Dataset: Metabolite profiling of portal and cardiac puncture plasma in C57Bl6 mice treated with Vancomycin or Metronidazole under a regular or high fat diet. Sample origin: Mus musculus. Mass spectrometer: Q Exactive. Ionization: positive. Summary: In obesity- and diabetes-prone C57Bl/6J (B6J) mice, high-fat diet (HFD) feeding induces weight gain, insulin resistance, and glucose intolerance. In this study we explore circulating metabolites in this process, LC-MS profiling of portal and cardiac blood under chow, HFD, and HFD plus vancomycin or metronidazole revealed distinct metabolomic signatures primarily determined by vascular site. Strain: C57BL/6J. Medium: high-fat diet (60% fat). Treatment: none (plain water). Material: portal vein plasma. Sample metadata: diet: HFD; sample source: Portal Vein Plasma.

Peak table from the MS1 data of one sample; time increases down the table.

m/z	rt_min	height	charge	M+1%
347.240	1.81	2.3e6	1	18
269.126	1.81	2.1e6	1	20
225.147	1.81	1.1e6	1	27
260.184	1.81	1.1e6	-	-
227.163	1.81	8.2e5	-	-
254.137	1.81	7.7e5	-	-
309.165	1.81	7.3e5	-	-
322.183	1.81	4.5e5	-	-
453.164	1.81	4.1e5	-	-
251.162	1.81	3.8e5	-	-
237.183	1.81	3.0e5	-	-
262.199	1.81	2.3e5	-	-
387.199	1.82	2.4e6	-	-
135.080	1.82	2.4e6	1	6
437.190	1.82	2.0e6	1	24
278.194	1.82	1.5e6	-	-
245.173	1.82	1.4e6	-	-
299.183	1.82	1.1e6	-	-
283.150	1.82	1.1e6	-	-
397.198	1.82	7.6e5	-	-
202.143	1.82	5.1e5	-	-
369.222	1.82	4.1e5	-	-
223.987	1.82	3.2e5	-	-
114.091	1.82	2.8e5	-	-
254.210	1.82	2.6e5	-	-
316.173	1.82	2.1e5	-	-
218.116	1.82	1.9e5	-	-
460.266	1.82	2.2e6	-	-
285.092	1.82	1.1e6	-	-
175.095	1.82	6.2e5	-	-
284.292	1.82	4.8e5	-	-
374.186	1.82	3.9e5	-	-
459.256	1.82	3.8e5	-	-
285.121	1.82	3.7e5	-	-
270.138	1.82	3.5e5	-	-
211.168	1.82	3.1e5	-	-
299.136	1.82	2.5e5	-	-
136.021	1.83	2.0e6	1	7
157.085	1.83	1.4e6	-	-
270.168	1.83	7.7e5	-	-
248.184	1.83	5.3e5	-	-
445.240	1.83	5.3e5	-	-
332.240	1.83	5.1e5	-	-
160.035	1.83	2.8e5	-	-
209.176	1.83	2.8e5	-	-
191.142	1.83	2.5e5	-	-
244.189	1.83	2.3e6	-	-
211.132	1.83	1.3e6	-	-
387.190	1.83	1.2e6	1	28
198.184	1.83	9.5e5	-	-
185.116	1.83	7.5e5	-	-
209.152	1.83	7.2e5	-	-
208.168	1.83	6.0e5	-	-
193.121	1.83	4.8e5	-	-
251.126	1.83	4.7e5	-	-
143.069	1.83	3.9e5	-	-
131.533	1.83	3.1e5	-	-
258.132	1.83	2.9e5	-	-
240.121	1.83	2.9e5	-	-
279.192	1.83	2.4e5	-	-
313.198	1.84	1.7e6	1	22
373.183	1.84	1.5e6	-	-
339.343	1.84	1.4e6	-	-
286.163	1.84	1.0e6	-	-
331.209	1.84	5.8e5	-	-
357.142	1.84	4.1e5	-	-
413.175	1.84	3.9e5	-	-
78.802	1.84	2.8e5	-	-
275.256	1.84	2.5e5	-	-
269.134	1.84	3.0e6	-	-
253.142	1.84	2.7e6	1	18
378.282	1.84	2.0e6	1	23
408.220	1.84	1.5e6	1	24
405.208	1.84	8.3e5	-	-
293.133	1.84	6.7e5	-	-
359.167	1.84	6.5e5	-	-
346.256	1.84	4.4e5	-	-
302.193	1.84	3.3e5	-	-
151.074	1.84	2.3e6	-	-
611.244	1.84	7.0e5	-	-
245.192	1.84	4.7e5	-	-
265.141	1.84	4.5e5	-	-
73.264	1.84	4.0e5	-	-
480.277	1.84	3.9e5	-	-
286.983	1.84	1.6e5	-	-
387.177	1.85	2.4e6	1	26
176.070	1.85	6.9e5	-	-
479.198	1.85	6.1e5	-	-
462.274	1.85	5.1e5	-	-
361.219	1.85	4.6e5	-	-
326.118	1.85	2.2e5	-	-
242.137	1.85	1.8e6	1	21
231.157	1.85	1.4e6	1	10
296.153	1.85	1.3e6	-	-
81.069	1.85	7.5e5	-	-
311.123	1.85	4.8e5	-	-
160.036	1.85	2.6e5	-	-
283.188	1.86	2.0e6	1	17
404.204	1.86	2.0e6	-	-
179.106	1.86	7.0e5	-	-
228.122	1.86	6.8e5	-	-
323.180	1.86	6.2e5	-	-
240.085	1.86	4.5e5	-	-
133.100	1.86	3.8e5	-	-
234.132	1.86	3.3e5	-	-
223.095	1.86	3.2e5	-	-
207.100	1.86	3.0e5	-	-
568.224	1.86	2.8e5	-	-
416.233	1.86	2.1e5	-	-
478.194	1.86	1.7e6	-	-
336.235	1.86	1.6e6	1	24
192.137	1.86	8.9e5	-	-
325.115	1.86	8.8e5	-	-
394.204	1.86	8.4e5	-	-
378.355	1.86	5.9e5	-	-
151.111	1.86	5.4e5	-	-
345.151	1.86	4.5e5	-	-
174.112	1.86	2.6e5	-	-
272.148	1.86	2.0e5	-	-
153.090	1.87	2.5e6	-	-
341.191	1.87	1.3e6	-	-
274.165	1.87	4.6e5	-	-
364.266	1.87	3.8e5	-	-
380.189	1.87	3.6e5	-	-
147.064	1.87	3.5e5	-	-
212.127	1.87	2.4e5	-	-
447.292	1.87	2.1e5	-	-
197.116	1.87	1.5e6	-	-
239.126	1.87	1.2e6	-	-
250.163	1.87	9.2e5	-	-
255.119	1.87	6.7e5	-	-
243.194	1.87	6.2e5	-	-
163.074	1.87	5.4e5	-	-
356.130	1.87	5.0e5	-	-
317.193	1.87	4.8e5	-	-
93.069	1.87	2.8e5	-	-
101.059	1.87	2.5e5	-	-
263.126	1.87	2.2e5	-	-
155.069	1.88	3.0e6	-	-
137.059	1.88	2.5e6	-	-
304.209	1.88	2.0e6	1	22
191.163	1.88	7.9e5	-	-
111.043	1.88	5.7e5	-	-
129.054	1.88	5.7e5	-	-
442.202	1.88	4.0e5	-	-
157.121	1.88	3.8e5	-	-
347.204	1.88	3.6e5	-	-
354.334	1.88	3.4e5	-	-
131.533	1.88	3.1e5	-	-
70.010	1.88	2.9e5	-	-
205.121	1.88	2.9e5	-	-
365.343	1.88	2.4e5	-	-
85.027	1.88	2.3e5	-	-
190.049	1.88	2.2e5	-	-
279.017	1.88	1.8e6	-	-
183.101	1.88	1.2e6	-	-
190.106	1.88	1.0e6	-	-
127.075	1.88	5.1e5	-	-
226.106	1.88	4.6e5	-	-
86.096	1.88	4.3e5	-	-
347.313	1.88	4.3e5	-	-
270.176	1.88	3.9e5	-	-
343.126	1.88	3.7e5	-	-
657.249	1.88	3.6e5	-	-
237.990	1.88	2.9e5	-	-
217.142	1.88	2.7e5	-	-
415.266	1.88	2.5e5	-	-
323.083	1.88	2.2e5	-	-
350.324	1.88	9.0e5	-	-
181.085	1.88	6.5e5	-	-
214.106	1.88	5.4e5	-	-
109.064	1.88	4.9e5	-	-
282.028	1.88	4.7e5	-	-
71.794	1.88	2.8e5	-	-
135.101	1.88	2.7e5	-	-
400.156	1.88	2.7e5	-	-
145.049	1.88	2.7e5	-	-
300.186	1.88	2.6e5	-	-
221.077	1.88	2.6e5	-	-
160.075	1.88	2.5e5	-	-
118.085	1.88	2.4e5	-	-
429.281	1.88	2.4e5	-	-
538.215	1.88	1.8e5	-	-
141.054	1.89	2.6e6	1	9
248.147	1.89	2.2e6	1	11
113.059	1.89	2.0e6	-	-
364.339	1.89	1.2e6	-	-
121.064	1.89	1.0e6	-	-
352.318	1.89	9.4e5	-	-
220.059	1.89	6.6e5	-	-
211.095	1.89	5.0e5	-	-
95.048	1.89	3.4e5	-	-
483.292	1.89	2.8e5	-	-
473.271	1.89	2.0e5	-	-
267.118	1.89	2.7e6	1	14
244.153	1.89	2.4e6	-	-
285.167	1.89	2.2e6	1	25
149.059	1.89	1.4e6	-	-
167.069	1.89	1.3e6	-	-
256.116	1.89	1.3e6	-	-
